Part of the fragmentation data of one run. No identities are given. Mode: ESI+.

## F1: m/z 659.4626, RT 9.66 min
659.4600:100 599.4406:19 269.1494:18 353.2065:17 547.3311:17 417.2723:16 137.0560:12 209.0764:11 195.1002:11 600.4370:10

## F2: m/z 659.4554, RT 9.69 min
659.4568:100 599.4351:26 267.1171:25 547.3240:17 269.1351:14 271.1456:12 353.2100:12 381.2723:11 123.0429:10 265.1381:10

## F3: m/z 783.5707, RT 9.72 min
393.2922:100 413.2617:76 394.2967:26 414.2696:18 329.1534:11 184.0675:7 395.1995:7 393.2259:7 369.1830:6 415.2752:5

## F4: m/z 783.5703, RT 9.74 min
393.2977:100 413.2683:37 184.0764:26 414.2759:17 123.0438:15 381.1871:14 181.0852:12 397.1796:11 511.2479:11 193.0856:10

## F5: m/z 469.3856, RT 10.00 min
469.3845:100 123.0405:26 209.0805:13 137.0597:13 195.1013:10 267.1175:9 193.0784:9 181.0837:8 251.1270:8 197.0811:7

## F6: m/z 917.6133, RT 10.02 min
527.3007:100 471.2372:79 415.1756:66 581.2402:49 637.3040:38 528.3073:26 416.1816:24 472.2429:22 693.3637:20 563.2303:18

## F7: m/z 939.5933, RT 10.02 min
939.6009:100 528.3002:8 638.3059:6 416.1815:5 694.3741:5 471.2401:4 123.0399:4 750.4450:4 637.3003:4 457.2051:3

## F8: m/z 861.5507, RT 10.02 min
471.2385:100 527.3025:92 415.1775:71 581.2402:42 528.2977:29 472.2446:24 416.1790:22 637.3021:17 619.3018:16 731.4175:14

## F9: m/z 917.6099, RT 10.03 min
471.2348:100 527.2976:98 415.1707:74 581.2350:56 637.2976:44 528.2992:43 416.1738:28 472.2332:24 693.3571:23 619.2878:21

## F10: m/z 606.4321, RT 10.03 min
322.1629:100 276.1589:30 434.2903:24 304.1544:24 323.1672:21 435.2871:9 235.1317:9 277.1624:8 217.1208:7 305.1561:6

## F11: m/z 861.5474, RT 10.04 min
415.1741:100 471.2343:96 527.2969:84 581.2369:43 472.2400:31 563.2285:24 528.2991:22 416.1772:19 731.4120:19 619.2889:15

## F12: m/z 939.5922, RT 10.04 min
939.5960:100 528.3052:9 694.3549:8 472.2487:6 582.2459:6 640.4230:6 695.3627:6 584.3820:6 527.3109:5 637.2886:5

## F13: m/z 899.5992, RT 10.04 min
899.5924:100 219.1724:41 125.1270:5 237.1065:4 163.0712:4 251.1144:4 127.0882:4 451.2254:4 254.1027:3 453.2196:3

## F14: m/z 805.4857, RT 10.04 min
415.1755:100 527.3016:82 471.2371:65 472.2401:32 416.1818:31 528.3029:28 675.3438:20 563.2281:20 619.2894:19 581.2463:18

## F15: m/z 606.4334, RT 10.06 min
322.1627:100 276.1564:34 323.1659:31 304.1509:25 434.2865:19 258.1453:10 305.1559:10 546.4113:9 388.2841:8 189.1228:8

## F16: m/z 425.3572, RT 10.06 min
425.3589:100 123.0470:10 193.0784:7 295.1467:6 137.0563:6 201.1624:5 260.0901:5 179.0726:5 182.0812:5 423.2230:5

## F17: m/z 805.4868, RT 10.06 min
415.1717:100 471.2390:60 527.2929:36 564.2191:15 563.2188:14 149.0611:13 731.4020:12 619.2799:12 528.2933:11 163.1121:11

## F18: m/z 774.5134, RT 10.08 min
774.5112:100 195.0984:15 123.0375:13 298.1252:13 181.0790:12 413.1765:10 772.4915:10 417.2065:9 235.1328:9 233.1258:8

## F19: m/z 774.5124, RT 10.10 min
774.5150:100 334.1641:12 714.5007:10 223.0942:9 772.4905:9 335.1657:8 715.5079:8 233.1109:7 545.4537:7 350.1657:7

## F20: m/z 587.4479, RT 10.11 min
177.0867:100 193.1163:31 309.2008:13 337.2343:11 441.3160:10 329.1565:10 181.0785:10 213.0772:8 281.1665:8 178.0891:7

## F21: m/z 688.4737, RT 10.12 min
688.4809:100 123.0417:26 341.1506:21 329.1580:15 308.1512:12 628.4517:12 237.1093:11 381.1846:11 211.0999:11 280.1606:10

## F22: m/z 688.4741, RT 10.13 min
688.4725:100 123.0414:20 628.4481:20 308.1470:17 197.0754:16 686.4457:15 251.0898:13 195.0978:12 181.0868:10 341.1642:10

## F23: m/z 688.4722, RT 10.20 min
688.4697:100 308.1465:31 628.4445:23 251.0893:14 516.3273:12 686.4477:12 290.1329:11 629.4600:8 576.3427:7 288.1164:7

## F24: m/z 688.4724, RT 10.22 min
688.4726:100 308.1482:21 628.4570:19 516.3286:14 251.0884:13 576.3474:12 686.4578:11 137.0562:9 255.1234:8 329.1580:7

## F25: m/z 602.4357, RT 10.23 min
602.4329:100 600.4171:32 490.3108:30 488.2909:18 123.0437:16 376.1747:14 153.0534:11 182.0840:10 137.0581:9 227.0892:9

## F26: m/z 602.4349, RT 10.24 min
602.4359:100 600.4214:37 490.3130:36 376.1691:14 491.3186:12 488.2942:11 489.2987:9 197.0783:8 123.0392:7 195.0975:7

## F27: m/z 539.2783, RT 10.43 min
282.2754:100 283.2782:29 123.0402:15 281.2876:14 253.1043:13 181.0815:13 193.0756:12 137.0586:11 291.1240:11 291.1479:11

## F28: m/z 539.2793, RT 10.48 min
282.2795:100 283.2817:20 281.2999:11 221.1171:11 299.3091:10 300.3076:10 281.1413:9 123.0400:8 238.1212:7 137.0574:7

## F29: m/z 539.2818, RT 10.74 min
282.2775:100 283.2780:28 281.2926:23 209.0764:15 179.0669:12 295.1484:11 255.1189:10 267.1081:10 121.0603:10 123.0778:9

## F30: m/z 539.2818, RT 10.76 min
282.2772:100 137.0567:19 237.1074:15 283.2716:10 299.3070:10 193.0862:8 197.0729:8 181.0797:8 177.0881:8 281.2949:8

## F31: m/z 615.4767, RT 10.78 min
177.0876:100 193.1182:39 337.2311:17 309.2028:16 469.3506:9 249.1425:8 497.3771:7 137.0559:7 178.0931:6 195.0605:6

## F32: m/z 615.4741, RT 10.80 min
177.0864:100 193.1172:33 337.2326:12 309.1991:8 178.0895:7 197.0748:6 241.0670:5 223.0580:5 237.1402:4 181.0863:4

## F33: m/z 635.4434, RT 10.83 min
635.4481:100 633.4330:27 521.2924:19 329.1496:12 411.2029:10 281.0974:8 223.0938:8 319.2283:8 524.3499:8 353.1608:7

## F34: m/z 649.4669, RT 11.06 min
649.4655:100 647.4454:47 537.3434:25 213.0745:24 286.1434:19 304.1546:15 181.0808:15 123.0394:14 221.1170:11 305.1585:9

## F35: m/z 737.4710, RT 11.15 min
737.4724:100 308.1552:14 255.1180:13 123.0423:12 237.1081:12 383.1820:9 409.1463:7 209.0780:7 206.0867:7 295.1499:7

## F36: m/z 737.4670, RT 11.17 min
737.4666:100 253.0995:7 295.1076:6 308.1514:6 735.5301:5 341.1577:5 405.1342:4 421.2256:4 139.0710:4 168.1008:4

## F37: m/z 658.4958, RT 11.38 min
658.4972:100 546.3726:26 656.4886:12 544.3564:9 547.3785:8 434.2444:7 432.2318:6 181.0815:6 223.0923:5 197.0734:4

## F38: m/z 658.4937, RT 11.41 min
658.4951:100 546.3711:25 434.2528:10 547.3784:8 181.0824:7 197.0783:6 294.1374:4 329.1499:4 313.1437:4 435.2539:4

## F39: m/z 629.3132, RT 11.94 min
123.0415:100 137.0573:68 329.1561:55 313.1614:51 181.0826:46 325.1609:46 197.0776:43 237.1090:41 209.0777:37 195.0984:37

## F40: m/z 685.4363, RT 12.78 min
685.4412:100 181.0852:17 255.1259:13 123.0446:10 237.1077:10 329.1609:9 327.1349:8 137.0581:7 209.0753:7 325.1644:6

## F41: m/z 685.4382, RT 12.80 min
685.4349:100 123.0414:6 369.1885:6 195.1007:4 295.1443:4 237.1068:4 181.0819:3 221.1141:3 381.1809:3 343.1805:3

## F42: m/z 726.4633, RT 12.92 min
685.4366:100 686.4384:49 687.4414:13 726.4593:2

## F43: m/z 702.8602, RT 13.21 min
226.9491:100 362.9234:51 430.9122:49 498.9071:10 487.8135:8 431.9308:7 294.9316:7 566.8868:7 677.1966:7 213.1213:6

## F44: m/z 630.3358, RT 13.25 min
210.1123:100 133.0842:99 177.1091:96 188.1008:94 232.1257:75 166.0873:73 254.1361:62 144.0775:57 221.1344:49 265.1384:39

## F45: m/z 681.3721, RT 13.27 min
133.0857:100 166.0886:73 177.1113:71 188.1034:68 210.1159:48 254.1405:47 144.0762:47 89.0615:39 235.7924:34 276.1554:28

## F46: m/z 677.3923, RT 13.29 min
177.1087:100 188.1012:78 221.1341:67 133.0851:63 210.1152:54 166.0885:51 232.1277:41 144.0744:36 168.1029:22 199.0922:20

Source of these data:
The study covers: Homo sapiens, Bacteria
Instrument: Orbitrap Fusion
Preparation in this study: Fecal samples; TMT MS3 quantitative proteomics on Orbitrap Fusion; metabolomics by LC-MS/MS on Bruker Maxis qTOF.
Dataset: UC Severity Multiomics MSV000082094
Keywords: Ulcerative Colitis, Metaproteomics, Quantitative Proteomics
Repository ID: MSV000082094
